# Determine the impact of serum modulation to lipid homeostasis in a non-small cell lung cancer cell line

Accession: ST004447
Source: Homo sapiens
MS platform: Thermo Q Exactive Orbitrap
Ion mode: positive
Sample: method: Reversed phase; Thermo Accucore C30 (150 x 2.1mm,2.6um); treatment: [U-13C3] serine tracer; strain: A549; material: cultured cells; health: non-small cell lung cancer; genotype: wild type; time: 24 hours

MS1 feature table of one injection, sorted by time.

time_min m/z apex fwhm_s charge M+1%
19.80 480.514 4.4e5 5 1 30
19.80 549.536 4.2e5 21 1 36
19.80 369.352 7.9e4 11 - -
19.81 756.591 5.6e5 19 1 43
19.81 506.530 5.1e5 5 1 37
19.81 846.638 1.8e5 12 1 51
19.81 493.460 1.1e5 22 - -
19.81 271.115 1.1e5 17 - -
19.81 401.075 1.0e5 11 - -
19.81 541.292 1.0e5 22 - -
19.81 591.563 8.3e4 10 - -
19.82 825.618 9.9e4 8 - -
19.82 709.515 8.1e4 24 - -
19.82 450.234 8.1e4 30 - -
19.83 704.559 6.2e5 7 1 48
19.83 1262.392 1.7e5 6 1 108
19.83 601.520 1.7e5 9 1 47
19.83 957.270 1.4e5 6 1 78
19.83 630.332 1.3e5 35 - -
19.83 947.284 1.3e5 6 1 95
19.83 934.292 1.3e5 5 1 94
19.83 889.235 1.2e5 4 1 77
19.83 832.496 8.7e4 4 - -
19.83 778.230 8.6e4 6 3 153
19.84 475.462 1.5e5 30 - -
19.84 647.670 1.4e5 10 - -
19.84 922.771 1.3e5 8 - -
19.84 563.516 9.5e4 8 - -
19.84 292.133 9.4e4 41 - -
19.85 794.604 6.1e5 18 1 45
19.85 773.653 4.3e5 10 1 54
19.85 589.555 3.8e5 8 1 38
19.85 825.685 1.9e5 12 - -
19.85 359.028 1.2e5 9 - -
19.85 808.666 1.0e5 6 - -
19.86 774.539 5.4e5 7 1 50
19.86 664.697 3.6e5 9 1 49
19.86 826.678 3.4e5 6 1 60
19.86 726.542 1.1e5 6 - -
19.86 768.531 8.6e4 4 - -
19.87 775.632 2.0e5 5 - -
19.87 743.623 1.1e5 11 - -
19.89 683.634 2.3e5 5 1 57
19.89 807.611 8.9e4 5 - -
19.89 267.090 7.8e4 5 - -
19.90 676.533 4.2e5 5 1 54
19.90 620.565 4.1e5 6 1 48
19.90 332.321 3.6e5 5 - -
19.90 1278.331 2.7e5 8 1 117
19.90 742.620 1.9e5 14 - -
19.90 509.493 1.5e5 7 - -
19.91 368.321 3.7e5 6 1 29
19.91 1255.080 2.3e5 5 1 82
19.91 549.486 1.8e5 6 - -
19.91 854.662 1.5e5 22 - -
19.91 544.531 1.3e5 6 - -
19.91 649.455 1.2e5 5 - -
19.91 1224.111 1.1e5 3 - -
19.91 659.553 9.4e4 3 - -
19.92 527.504 3.9e5 6 1 35
19.92 1280.330 3.2e5 9 1 75
19.92 654.597 3.0e5 5 - -
19.92 849.657 2.5e5 20 - -
19.92 1229.064 2.2e5 5 1 104
19.92 688.587 1.4e5 15 - -
19.92 1250.123 1.3e5 3 1 84
19.92 290.159 9.4e4 307 - -
19.92 580.586 9.3e4 5 - -
19.93 1181.062 6.2e5 4 1 86
19.93 1160.002 5.6e5 5 1 71
19.93 780.590 5.5e5 7 1 48
19.93 595.530 5.2e5 6 1 38
19.93 698.593 3.7e5 10 - -
19.93 569.513 3.1e5 5 1 35
19.93 1155.047 2.7e5 3 1 90
19.93 615.576 1.8e5 5 - -
19.93 792.780 9.1e4 19 - -
19.93 685.498 8.1e4 4 - -
19.94 1207.078 4.8e5 5 1 80
19.94 659.502 3.0e5 7 1 42
19.94 666.603 2.3e5 7 - -
19.94 1233.092 1.5e5 4 1 87
19.94 675.471 1.3e5 6 - -
19.94 1201.992 1.2e5 2 - -
19.94 778.229 8.3e4 8 - -
19.94 572.307 7.8e4 8 - -
19.94 1238.048 3.2e5 5 1 74
19.94 285.242 2.6e5 6 - -
19.94 782.650 2.1e5 6 - -
19.94 621.545 1.3e5 5 - -
19.94 625.518 9.6e4 5 - -
19.95 802.667 3.9e5 5 - -
19.95 706.575 2.6e5 7 1 48
19.95 594.546 1.1e5 5 - -
19.95 571.548 8.2e4 3 - -
19.95 535.509 7.7e4 3 - -
19.96 646.577 4.0e5 6 1 46
19.96 630.555 1.1e5 5 - -
19.96 337.274 8.4e4 3 - -
19.97 733.594 4.9e5 8 1 57
19.97 651.532 1.8e5 6 1 50
19.97 714.604 1.4e5 6 - -
19.98 667.527 4.1e5 6 1 41
19.98 754.574 1.8e5 9 1 70
19.98 576.505 7.7e4 2 - -
19.99 311.258 3.3e5 8 - -
19.99 629.552 2.3e5 11 - -
19.99 855.667 1.1e5 21 - -
19.99 1218.129 9.5e4 3 1 118
19.99 590.229 7.7e4 5 - -
20.00 829.680 5.9e5 10 1 56
20.00 802.689 2.7e5 7 - -
20.00 1244.143 2.1e5 3 1 95
20.00 966.262 1.2e5 3 1 94
20.00 318.191 1.0e5 173 - -
20.00 271.312 9.3e4 2 - -
20.00 516.293 8.6e4 5 - -
20.00 715.607 7.9e4 3 - -
20.01 848.654 5.3e5 19 - -
20.01 626.635 5.2e5 5 - -
20.01 801.659 4.6e5 23 - -
20.01 846.293 3.7e5 5 1 68
20.01 803.692 3.1e5 7 1 35
20.01 608.625 2.2e5 5 - -
20.01 648.617 1.7e5 5 - -
20.01 591.620 1.3e5 5 - -
20.01 916.678 1.1e5 10 - -
20.01 397.237 8.1e4 3 - -
20.02 801.684 3.2e5 8 - -
20.02 919.697 1.1e5 28 - -
20.03 1219.365 1.5e5 5 1 110
20.03 1218.365 1.1e5 5 - -
20.03 324.238 8.7e4 9 - -
20.04 797.624 5.5e5 13 - -
20.04 845.725 2.4e5 10 - -
20.04 792.672 1.7e5 5 - -
20.05 832.663 2.9e5 6 1 65
20.05 730.531 1.2e5 23 - -
20.05 837.173 1.1e5 5 - -
20.05 497.259 8.8e4 51 - -
20.06 553.520 2.5e5 13 - -
20.06 570.545 2.3e5 13 1 33
20.06 893.627 2.3e5 10 - -
20.06 575.501 2.1e5 13 - -
20.06 620.598 2.0e5 7 1 47
20.06 821.734 1.2e5 10 - -
20.06 800.672 1.1e5 6 - -
20.06 836.166 1.1e5 5 - -
20.06 920.646 1.1e5 9 - -
20.06 738.625 9.1e4 4 - -
20.06 602.587 8.4e4 5 - -
20.07 844.722 4.9e5 9 - -
20.07 664.590 4.6e5 7 1 52
20.07 644.561 2.0e5 9 1 35
20.07 851.639 2.0e5 12 - -
20.07 596.561 9.3e4 7 - -
20.07 579.536 8.9e4 3 - -
20.07 846.635 7.9e4 9 - -
20.08 903.654 1.4e5 12 1 63
20.08 680.612 1.1e5 4 - -
20.08 778.650 1.0e5 9 - -
20.08 709.651 8.5e4 3 - -
20.09 579.582 4.5e5 8 1 37
20.09 702.548 2.1e5 6 1 49
20.09 895.632 1.2e5 15 - -
20.10 712.609 1.9e5 34 1 44
20.10 332.320 1.1e5 3 - -
20.10 888.444 9.6e4 29 - -
20.10 512.379 8.7e4 42 - -
20.10 360.362 8.2e4 41 - -
20.11 826.676 5.2e5 5 1 51
20.11 475.414 2.4e5 6 1 30
20.11 1336.411 1.4e5 6 - -
20.11 419.352 1.0e5 6 - -
20.11 556.298 7.8e4 56 - -
20.12 506.513 1.8e5 31 - -
20.12 363.289 8.9e4 5 - -
20.13 774.604 5.3e5 6 1 57
20.13 850.668 5.0e5 13 - -
20.13 600.556 3.5e5 8 1 37
20.13 1337.410 1.9e5 6 1 105
20.13 918.694 1.7e5 28 - -
20.13 553.459 1.6e5 7 - -
20.13 565.520 1.3e5 6 - -
20.13 576.535 1.2e5 6 - -
20.13 796.584 9.6e4 7 - -
20.14 646.613 6.1e5 6 1 44
20.14 777.611 1.2e5 11 - -
20.14 669.543 9.4e4 7 - -
20.14 268.978 8.1e4 4 - -
20.14 644.493 8.1e4 6 - -
20.14 516.292 7.9e4 42 - -
20.15 784.666 5.9e5 5 1 53
20.15 668.595 2.6e5 6 1 36
20.15 852.640 2.4e5 7 1 52
20.15 806.649 1.8e5 6 1 62
20.15 563.534 1.4e5 76 - -
20.15 685.436 1.1e5 44 - -
20.15 966.253 1.0e5 2 - -
20.15 594.582 8.7e4 5 - -
20.15 924.271 8.2e4 35 - -
20.15 393.297 8.1e4 12 - -
20.16 800.618 3.4e5 12 1 54
20.16 864.646 3.2e5 14 1 55
20.16 628.602 2.4e5 5 1 43
20.16 1352.350 2.1e5 10 - -
20.16 850.634 1.8e5 8 - -
20.16 845.672 1.4e5 15 - -
20.16 1008.310 1.2e5 4 1 98
20.16 766.655 1.2e5 8 - -
20.16 963.252 8.9e4 4 - -
20.16 565.539 8.8e4 38 - -
20.16 413.121 8.4e4 30 - -
20.16 783.569 7.7e4 6 - -
20.17 505.509 5.2e5 30 - -
20.17 851.670 2.8e5 13 - -
20.17 894.629 1.4e5 16 - -
20.17 1022.304 1.3e5 5 1 74
20.17 1031.287 1.2e5 5 1 92
20.17 590.229 1.2e5 17 - -
20.17 890.661 1.1e5 16 - -
20.17 415.037 8.3e4 8 - -
20.17 793.642 7.8e4 6 - -
20.17 700.598 7.7e4 4 - -
20.18 839.700 5.9e5 11 1 52
20.18 892.679 4.1e5 13 1 57
20.18 672.592 1.9e5 6 - -
20.18 1021.304 1.0e5 5 - -
20.18 867.610 9.7e4 9 - -
20.18 655.566 9.1e4 5 - -
20.18 401.075 7.9e4 10 - -
20.19 838.630 5.2e5 15 1 57
20.19 1353.351 2.6e5 9 1 114
20.19 870.685 1.5e5 23 - -
20.19 677.548 1.2e5 5 - -
20.19 645.273 9.4e4 23 - -
20.20 782.606 5.1e5 7 1 43
20.20 780.780 1.5e5 9 - -
20.20 494.529 1.2e5 4 - -
20.20 359.028 9.7e4 33 - -
20.20 808.622 9.1e4 5 - -
20.21 467.446 1.2e5 12 - -
20.22 819.686 1.1e5 6 - -
20.22 614.179 9.0e4 9 - -
20.22 550.539 8.0e4 9 - -
20.23 792.639 3.6e5 13 - -
20.23 484.473 1.8e5 12 - -
20.23 781.783 7.8e4 5 - -
20.23 787.608 1.9e5 11 - -
20.23 482.447 9.3e4 200 - -
20.24 869.683 5.6e5 22 - -
20.24 841.245 1.6e5 5 2 154
20.24 825.623 1.5e5 6 - -
20.24 630.332 1.3e5 25 - -
20.24 602.588 9.3e4 5 - -
20.24 271.115 9.2e4 39 - -
20.24 759.574 8.1e4 14 - -
20.25 726.625 2.2e5 11 1 45
20.25 824.618 1.7e5 5 - -
20.25 826.626 1.6e5 8 - -
20.26 620.598 1.9e5 6 1 60
20.26 669.543 1.1e5 6 1 52
20.27 665.592 1.1e5 6 - -
20.27 911.256 8.2e4 13 - -
20.28 812.697 1.2e5 6 - -
20.28 632.531 1.1e5 9 - -
20.28 1041.280 8.6e4 4 1 97
20.28 651.532 7.8e4 10 - -
20.29 630.598 3.8e5 5 - -
20.29 652.588 2.0e5 8 1 45
20.29 635.553 1.4e5 6 - -
20.29 762.637 1.1e5 27 - -
20.29 498.470 9.7e4 229 - -
20.29 796.667 8.4e4 6 - -
20.30 652.533 6.1e5 5 1 34
20.30 600.557 4.9e5 5 1 34
20.30 659.634 3.3e5 6 1 38
20.30 605.512 2.2e5 6 1 44
20.30 1250.128 2.0e5 4 1 69
20.30 565.520 1.0e5 6 - -
20.30 810.683 9.0e4 9 - -
20.31 614.536 9.9e4 5 - -
20.31 1292.381 9.2e4 2 1 123
20.31 591.535 9.1e4 9 - -
20.31 1040.279 8.9e4 4 - -
20.31 620.562 8.8e4 6 - -
20.32 640.552 1.1e5 5 - -
20.32 742.620 9.1e4 7 - -
20.33 990.745 1.3e5 5 1 66
20.33 670.578 1.2e5 6 - -
20.33 776.787 8.5e4 8 - -
20.34 894.695 2.8e5 25 - -
20.35 628.552 3.5e5 7 - -
20.35 839.689 2.5e5 9 - -
20.36 920.312 2.4e5 6 1 82
20.36 838.686 2.2e5 12 - -
20.36 393.297 8.3e4 17 - -
20.37 634.613 1.9e5 11 1 43
20.37 489.478 1.6e5 27 - -
20.39 740.641 5.3e5 10 1 43
20.40 792.672 1.1e5 9 1 68
20.40 737.758 9.8e4 8 - -
20.43 840.691 1.3e5 9 - -
20.44 878.255 2.5e5 5 2 165
20.44 766.656 2.4e5 10 1 50
20.44 736.755 2.2e5 8 - -
20.44 895.698 1.6e5 26 - -
20.44 477.464 1.3e5 31 - -
20.44 831.667 8.9e4 11 - -
20.44 268.978 7.9e4 16 - -
20.44 582.564 7.9e4 22 - -
20.45 310.310 1.7e5 7 - -
20.45 1096.322 1.1e5 5 - -
20.45 770.650 1.0e5 13 - -
20.45 572.307 9.3e4 18 - -
20.45 365.106 8.3e4 26 - -
20.45 1098.319 8.0e4 4 - -
20.46 615.580 5.2e5 6 1 38
20.46 360.324 2.7e5 31 1 27
20.46 638.656 1.7e5 7 1 49
20.46 788.653 1.3e5 16 - -
20.46 690.603 1.2e5 5 - -
20.46 1082.327 1.1e5 5 1 100
20.46 610.625 1.0e5 6 - -
20.46 563.446 9.8e4 8 - -
20.46 329.157 9.0e4 30 - -
20.46 1105.307 8.4e4 5 1 88
20.46 225.060 8.1e4 6 - -
20.46 694.720 7.9e4 4 - -
20.47 558.489 3.3e5 8 1 37
20.47 1039.270 9.2e4 4 1 97
20.47 775.606 8.2e4 6 - -
20.47 523.453 7.7e4 19 - -
20.48 369.352 3.1e5 8 1 28
20.48 830.709 2.1e5 6 - -
20.48 669.544 1.2e5 6 - -
20.48 547.520 9.2e4 14 - -
20.48 815.639 8.9e4 11 - -
20.48 1097.321 8.7e4 5 - -
20.48 505.497 7.8e4 19 - -
20.49 283.070 3.1e5 30 - -
20.49 677.548 2.8e5 6 1 42
20.49 664.587 2.4e5 5 1 44
20.49 811.667 1.7e5 10 1 68
20.49 384.193 8.5e4 29 - -
20.49 371.163 8.3e4 17 - -
20.49 425.215 8.0e4 13 - -
20.50 672.593 5.3e5 6 1 44
20.50 759.610 2.7e5 11 - -
20.50 798.682 1.5e5 7 1 60
20.50 780.588 1.1e5 7 - -
20.51 601.517 3.6e5 6 1 37
20.51 706.744 3.3e5 9 1 42
20.51 622.577 1.7e5 8 1 45
20.51 655.566 1.5e5 6 - -
20.51 627.533 1.2e5 8 - -
20.51 689.716 1.1e5 9 - -
20.51 551.484 8.7e4 22 - -
20.52 596.561 4.4e5 6 1 42
20.52 575.501 1.8e5 6 1 44
20.52 570.545 1.3e5 10 1 44
20.53 758.606 5.8e5 9 - -
20.53 651.532 4.4e5 6 1 43
20.53 544.494 1.0e5 16 - -
20.54 361.274 3.9e5 6 1 21
20.54 784.622 1.1e5 13 - -
20.54 390.111 7.8e4 16 - -
20.55 1367.404 8.6e4 5 1 90
20.55 530.528 8.2e4 3 - -
20.56 759.687 1.5e5 8 1 42
20.57 857.683 1.4e5 19 - -
20.58 411.094 7.9e4 15 - -
20.61 784.666 4.3e5 10 1 55
20.61 367.321 3.2e5 6 1 27
20.61 854.685 1.1e5 8 - -
20.62 671.559 3.8e5 7 1 44
20.62 631.566 1.6e5 9 - -
20.63 915.265 3.4e5 5 2 178
20.63 664.624 1.6e5 6 - -
20.63 626.609 1.3e5 10 - -
20.63 634.614 7.8e4 4 - -
20.64 823.667 1.6e5 13 1 50
20.64 624.592 1.4e5 8 - -
20.64 908.634 8.5e4 5 - -
20.64 1100.275 7.8e4 17 - -
20.65 833.702 5.6e5 10 1 34
20.65 1200.070 3.6e5 5 1 74
20.65 1195.114 2.2e5 4 1 107
20.65 1158.059 8.8e4 3 1 102
20.66 1174.053 4.9e5 4 1 80
20.66 661.517 3.1e5 8 1 44
20.66 1216.065 3.0e5 5 1 90
20.66 1169.097 2.8e5 4 1 93
20.66 856.679 2.7e5 15 - -
20.66 1242.079 2.7e5 5 1 99
20.66 593.490 2.6e5 6 1 36
20.66 600.594 2.6e5 6 1 48
20.66 597.545 2.4e5 5 1 40
20.66 564.545 2.2e5 6 - -
20.66 1211.108 1.9e5 3 1 94
